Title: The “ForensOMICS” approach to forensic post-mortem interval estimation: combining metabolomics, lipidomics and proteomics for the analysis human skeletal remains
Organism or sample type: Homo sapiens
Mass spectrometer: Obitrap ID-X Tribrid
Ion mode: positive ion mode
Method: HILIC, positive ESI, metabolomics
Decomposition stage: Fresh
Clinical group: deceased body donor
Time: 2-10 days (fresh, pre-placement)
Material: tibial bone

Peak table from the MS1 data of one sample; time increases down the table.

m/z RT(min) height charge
645.9653 8.81 8.4e4 -
175.1185 8.81 7.1e4 -
563.4018 8.81 5.9e4 -
594.4434 8.81 5.7e4 -
599.3780 8.81 5.7e4 -
775.4810 8.81 4.9e4 2
799.5547 8.81 4.8e4 1
725.5186 8.82 1.7e5 -
344.2273 8.82 1.2e5 1
535.3984 8.82 1.0e5 -
579.4246 8.82 9.7e4 1
601.9396 8.82 9.5e4 -
557.4115 8.82 9.3e4 -
712.0046 8.82 9.0e4 -
687.4299 8.82 8.6e4 -
753.4688 8.82 7.9e4 -
623.9521 8.82 7.7e4 -
300.2008 8.82 6.6e4 -
756.0301 8.82 6.5e4 -
447.2318 8.82 6.2e4 -
792.5606 8.82 5.3e4 -
260.1597 8.82 5.2e4 -
422.1640 8.82 4.8e4 -
835.5834 8.82 4.8e4 1
242.1492 8.84 9.1e4 -
228.1449 8.85 5.3e4 -
223.1071 8.87 9.9e4 -
272.1597 8.88 1.7e5 -
328.2321 8.88 8.2e4 -
416.2848 8.88 5.9e4 -
220.9339 8.88 5.7e4 -
284.2059 8.88 4.7e4 -
288.9212 8.89 1.5e5 -
281.9038 8.89 1.5e5 -
279.1420 8.89 1.4e5 1
571.9289 8.89 1.1e5 -
306.8936 8.89 8.1e4 -
300.1852 8.89 7.4e4 -
948.7162 8.89 6.0e4 -
114.0658 8.89 5.6e4 -
860.6633 8.89 5.5e4 -
267.1423 8.89 4.9e4 -
778.0434 8.89 4.7e4 -
349.8914 8.90 8.5e4 -
417.8791 8.90 8.2e4 -
352.8971 8.90 6.4e4 -
608.8755 8.91 1.1e5 -
420.8845 8.91 1.0e5 -
553.8528 8.91 9.5e4 -
621.8401 8.91 8.0e4 -
556.8581 8.91 7.8e4 -
488.8715 8.91 7.6e4 -
760.8204 8.91 7.0e4 -
624.8457 8.91 6.8e4 -
692.8328 8.91 6.4e4 -
828.8071 8.91 4.9e4 -
282.1189 8.94 2.2e5 1
131.0811 8.94 8.7e4 -
435.2319 8.94 8.1e4 -
370.2195 8.94 5.9e4 -
485.2822 8.94 4.9e4 -
309.1525 8.95 2.1e5 -
805.3441 8.95 1.4e5 -
477.2424 8.95 1.3e5 1
287.1818 8.95 9.8e4 -
205.0690 8.95 8.0e4 -
908.8280 8.95 5.4e4 -
447.2320 8.95 4.8e4 -
771.3506 8.96 1.1e5 1
975.3120 8.97 2.1e5 2
873.3309 8.97 2.0e5 1
668.8684 8.97 4.8e4 -
736.8555 8.98 3.2e5 1
907.3245 8.98 2.3e5 2
941.3185 8.98 2.2e5 1
839.3371 8.98 1.7e5 2
280.1260 8.98 1.1e5 -
173.4618 8.98 1.0e5 -
737.3569 8.98 7.7e4 2
560.2426 8.98 4.9e4 -
173.4588 8.99 1.7e5 -
357.1530 8.99 1.6e5 1
393.2093 8.99 1.3e5 -
437.2349 8.99 1.3e5 1
489.2422 8.99 1.2e5 1
161.1028 8.99 1.1e5 -
518.2686 8.99 1.0e5 1
380.1903 8.99 9.2e4 -
489.2060 8.99 9.2e4 -
324.1633 8.99 9.1e4 -
525.2866 8.99 7.6e4 -
140.0677 8.99 7.0e4 -
465.2470 8.99 6.0e4 -
688.3001 8.99 5.6e4 -
334.1477 8.99 5.4e4 -
703.3633 8.99 5.4e4 -
396.2350 8.99 4.8e4 -
482.1671 8.99 4.8e4 -
253.1264 9.00 2.0e5 -
265.1264 9.00 6.2e4 -
492.2532 9.00 5.4e4 -
273.0949 9.00 4.9e4 -
569.3127 9.00 4.8e4 -
350.1793 9.01 3.4e5 1
217.1042 9.01 1.7e5 -
305.1563 9.01 1.2e5 -
349.1827 9.01 1.2e5 -
299.2182 9.01 1.1e5 -
173.0779 9.01 7.4e4 -
272.1709 9.01 6.4e4 -
328.1966 9.01 6.2e4 -
188.1387 9.01 5.8e4 -
236.0998 9.01 5.5e4 -
447.2920 9.01 5.5e4 -
167.0786 9.01 1.9e5 -
313.1974 9.01 1.1e5 -
261.1301 9.01 8.4e4 -
481.2610 9.01 8.1e4 -
333.2024 9.01 6.8e4 -
126.0545 9.02 1.9e5 -
440.2495 9.02 5.4e4 -
553.8527 9.03 7.8e4 -
162.0496 9.03 7.7e4 -
621.8402 9.04 7.3e4 -
624.8455 9.04 7.1e4 -
828.8070 9.04 5.1e4 -
298.0241 9.04 4.9e4 -
126.0545 9.05 2.3e5 -
117.1382 9.05 1.9e5 -
216.9221 9.05 1.4e5 -
144.9817 9.05 1.3e5 -
420.8843 9.05 7.5e4 -
417.8789 9.05 7.5e4 -
314.1337 9.05 5.5e4 -
272.1597 9.05 5.1e4 -
424.8963 9.05 5.0e4 -
281.9037 9.06 1.3e5 -
133.1332 9.09 1.2e5 -
323.1682 9.09 8.1e4 -
414.2342 9.12 5.8e4 -
451.2271 9.13 6.5e4 1
126.0545 9.15 2.3e5 -
160.0340 9.15 2.0e5 -
689.9918 9.15 8.5e4 -
296.0086 9.15 8.1e4 -
239.1108 9.15 6.2e4 -
288.2023 9.15 5.9e4 -
836.0862 9.15 5.5e4 -
350.9618 9.15 5.2e4 -
508.3247 9.15 5.2e4 -
492.2536 9.16 6.0e4 -
273.1662 9.16 2.5e5 1
293.1576 9.16 8.5e4 -
518.2685 9.16 5.8e4 -
265.1263 9.17 2.7e5 1
392.1902 9.17 2.3e5 1
243.1444 9.17 2.1e5 1
448.1795 9.17 1.6e5 -
370.2082 9.17 1.3e5 -
182.0894 9.17 1.2e5 -
271.1756 9.17 1.2e5 -
380.1903 9.17 1.0e5 -
125.9858 9.17 9.4e4 -
184.9850 9.17 9.0e4 -
398.2876 9.17 5.1e4 -
426.1978 9.18 1.4e5 1
343.1969 9.21 1.1e5 1
126.0545 9.22 2.0e5 -
369.2129 9.22 1.3e5 -
182.0806 9.22 8.5e4 -
226.0444 9.22 5.4e4 -
212.9910 9.22 4.9e4 -
748.5346 9.23 7.4e4 -
130.0858 9.23 4.8e4 -
400.2184 9.26 5.0e4 -
130.1586 9.27 3.2e5 -
126.0545 9.27 2.3e5 -
111.0913 9.27 8.6e4 -
242.1492 9.27 7.6e4 -
216.1700 9.27 6.5e4 -
139.1225 9.27 6.3e4 -
220.9339 9.27 6.1e4 -
173.4613 9.27 6.0e4 -
340.1972 9.30 9.7e4 1
362.1792 9.30 6.1e4 -
187.1072 9.31 2.2e5 1
141.0654 9.31 5.9e4 -
306.8935 9.33 7.3e4 -
126.0546 9.35 2.1e5 -
349.8914 9.35 7.9e4 -
734.0181 9.35 4.8e4 -
497.2710 9.36 8.5e4 -
245.1489 9.36 7.4e4 -
213.1228 9.37 6.6e4 -
513.2291 9.37 5.3e4 -
173.4586 9.37 5.6e4 -
214.1292 9.38 1.5e5 -
288.9211 9.38 1.4e5 -
362.9258 9.38 1.1e5 -
430.9130 9.38 1.1e5 -
498.9003 9.38 7.1e4 -
243.1444 9.40 1.0e5 -
529.2968 9.40 7.8e4 1
118.0858 9.41 2.9e5 -
301.2338 9.41 2.5e5 1
442.1924 9.41 1.7e5 1
265.1263 9.41 1.4e5 1
143.0811 9.41 1.3e5 -
329.1810 9.41 6.6e4 -
539.2445 9.41 6.2e4 -
464.1742 9.41 4.9e4 -
126.0546 9.43 2.5e5 -
335.2181 9.43 1.4e5 1
194.0895 9.43 8.3e4 -
472.2755 9.43 6.3e4 -
350.1792 9.44 7.5e4 -
174.1232 9.45 2.2e5 -
228.1336 9.45 1.4e5 -
314.9073 9.45 9.1e4 -
450.9437 9.45 8.0e4 -
173.4588 9.45 7.4e4 -
303.9470 9.45 6.3e4 -
129.1018 9.45 5.0e4 -
420.0144 9.46 2.8e5 1
398.0325 9.46 2.6e5 -
523.0462 9.46 2.3e5 1
441.9962 9.46 1.8e5 -
251.0358 9.46 1.5e5 -
245.1601 9.46 1.1e5 -
108.0110 9.46 8.9e4 -
273.0177 9.46 6.8e4 -
588.9917 9.46 6.5e4 -
567.0097 9.46 6.4e4 -
670.0424 9.46 6.2e4 -
692.0238 9.46 6.0e4 -
795.0559 9.46 5.4e4 -
839.0195 9.46 5.3e4 -
773.0744 9.46 5.2e4 -
501.0647 9.46 5.2e4 -
817.0386 9.46 5.1e4 -
393.9167 9.46 4.9e4 -
118.0859 9.47 2.9e5 -
294.9996 9.47 1.8e5 -
463.9778 9.47 1.6e5 -
242.1491 9.47 1.1e5 -
545.0280 9.47 1.0e5 -
610.9735 9.47 7.1e4 -
400.2182 9.47 6.5e4 -
463.2269 9.47 5.3e4 -
520.2112 9.47 4.8e4 -
384.9695 9.48 1.5e5 -
522.2634 9.48 9.6e4 1
267.1421 9.48 9.0e4 -
366.1745 9.48 8.5e4 -
427.2403 9.48 6.8e4 -
531.9648 9.48 6.0e4 -
542.2911 9.48 5.4e4 -
489.2422 9.48 4.7e4 -
237.9725 9.49 1.4e5 -
356.2035 9.49 1.3e5 1
452.9564 9.49 8.9e4 -
505.2006 9.49 5.6e4 -
520.9431 9.49 5.3e4 -
305.9598 9.50 2.7e5 -
335.1681 9.50 1.7e5 -
272.1597 9.50 1.0e5 -
373.9478 9.50 6.6e4 -
441.9348 9.50 6.3e4 -
246.1441 9.50 5.7e4 -
509.9217 9.50 4.8e4 -
175.1073 9.52 6.1e4 -
313.1862 9.52 5.4e4 -
336.1633 9.53 1.4e5 1
314.1813 9.53 5.7e4 -
126.0546 9.54 2.5e5 -
306.8935 9.54 6.0e4 -
158.9636 9.55 1.4e5 -
430.9130 9.56 1.3e5 1
294.9381 9.56 6.5e4 -
118.0859 9.57 2.2e5 -
498.9002 9.57 7.8e4 -
236.1486 9.57 6.7e4 -
281.9038 9.58 1.3e5 -
362.9258 9.58 1.1e5 -
216.9221 9.58 6.5e4 -
130.1586 9.59 3.0e5 -
144.9817 9.59 1.5e5 -
566.8870 9.59 6.8e4 -
835.5835 9.59 5.3e4 1
417.8789 9.60 6.7e4 -
349.8913 9.61 9.1e4 1
288.9211 9.63 1.8e5 -
265.1263 9.64 1.9e5 1
168.0738 9.64 6.4e4 -
126.0546 9.65 3.3e5 -
220.9339 9.65 8.7e4 -
286.1865 9.65 5.6e4 -
419.2009 9.65 5.5e4 -
243.1444 9.65 5.4e4 -
397.2189 9.66 5.1e4 -
399.2348 9.67 6.8e4 -
651.3082 9.67 5.9e4 1
356.9087 9.69 4.9e4 -
118.0859 9.71 2.6e5 -
356.1922 9.71 1.8e5 1
355.1970 9.71 8.6e4 -
378.1746 9.71 7.6e4 -
244.2125 9.71 5.4e4 -
182.0895 9.71 5.2e4 -
330.1874 9.71 4.9e4 -
126.0546 9.72 2.9e5 -
328.1967 9.72 6.9e4 -
259.1506 9.73 8.8e4 -
396.2235 9.75 9.6e4 1
312.0146 9.77 1.0e5 -
407.2008 9.77 9.2e4 -
350.1793 9.77 6.5e4 -
239.1107 9.77 6.4e4 -
366.1745 9.77 5.6e4 -
336.1632 9.77 4.9e4 -
418.2053 9.77 4.8e4 -
298.9802 9.79 2.0e5 -
329.0911 9.79 1.9e5 -
133.0732 9.79 1.7e5 -
114.0657 9.79 1.5e5 -
258.9878 9.79 1.1e5 -
366.9682 9.79 9.4e4 -
320.9621 9.79 7.0e4 -
415.9080 9.79 6.1e4 -
305.9977 9.79 5.6e4 -
238.0103 9.79 5.4e4 -
384.0448 9.79 5.4e4 -
216.0284 9.79 5.2e4 -
338.0384 9.79 4.9e4 -
307.1092 9.80 2.1e5 -
285.1273 9.80 1.5e5 -
263.1454 9.80 1.1e5 -
460.1609 9.80 7.9e4 -
244.0272 9.80 7.8e4 -
416.1968 9.80 6.3e4 -
525.2854 9.80 5.0e4 -
307.1368 9.81 3.1e5 1
118.0858 9.81 2.7e5 -
285.1548 9.81 2.6e5 1
615.4533 9.81 2.4e5 1
244.1284 9.81 2.3e5 -
490.2376 9.81 2.3e5 1
747.5322 9.81 1.9e5 -
659.9814 9.81 1.6e5 2
725.5189 9.81 1.6e5 1
341.1813 9.81 1.6e5 -
564.3574 9.81 1.4e5 -
623.4510 9.81 1.3e5 2
601.4379 9.81 1.3e5 2
173.4616 9.81 1.2e5 -
645.4639 9.81 1.2e5 1
579.4245 9.81 1.2e5 -
188.1024 9.81 1.2e5 -
438.1787 9.81 1.1e5 -
667.9786 9.81 9.0e4 -
652.4096 9.81 8.9e4 -
704.5092 9.81 8.8e4 -
557.4115 9.81 8.5e4 -
482.1424 9.81 7.8e4 -
734.0183 9.81 7.1e4 -
397.0790 9.81 6.2e4 -
534.2635 9.81 5.9e4 -
393.1855 9.81 5.9e4 -
581.3140 9.81 5.8e4 -
904.6905 9.81 5.8e4 1
799.5559 9.81 5.8e4 -
860.6641 9.81 5.7e4 -
756.0311 9.81 5.6e4 -
455.3081 9.81 5.5e4 -
777.5419 9.81 5.2e4 -
687.9302 9.81 5.1e4 -
577.7426 9.81 4.8e4 -
740.3929 9.81 4.7e4 -
322.1476 9.82 1.4e5 -
132.0795 9.83 2.5e5 -
173.4586 9.83 1.1e5 -
210.0842 9.83 8.5e4 -
300.1657 9.84 6.3e4 -
315.1654 9.86 5.1e4 -
226.9509 9.88 2.6e5 -
430.9129 9.88 6.2e4 -
467.2602 9.88 5.8e4 -
362.9257 9.88 5.3e4 -
158.9636 9.93 8.5e4 -
125.9858 9.94 1.7e5 -
174.4590 9.94 1.0e5 3
469.2394 9.94 6.7e4 -
299.1705 9.94 6.6e4 -
302.1814 9.94 5.5e4 -
168.0739 9.98 1.6e5 -
392.1902 9.98 8.7e4 -
307.1369 9.98 6.3e4 -
464.2222 9.98 5.5e4 -
253.1264 9.99 1.9e5 -
287.2182 9.99 1.7e5 1
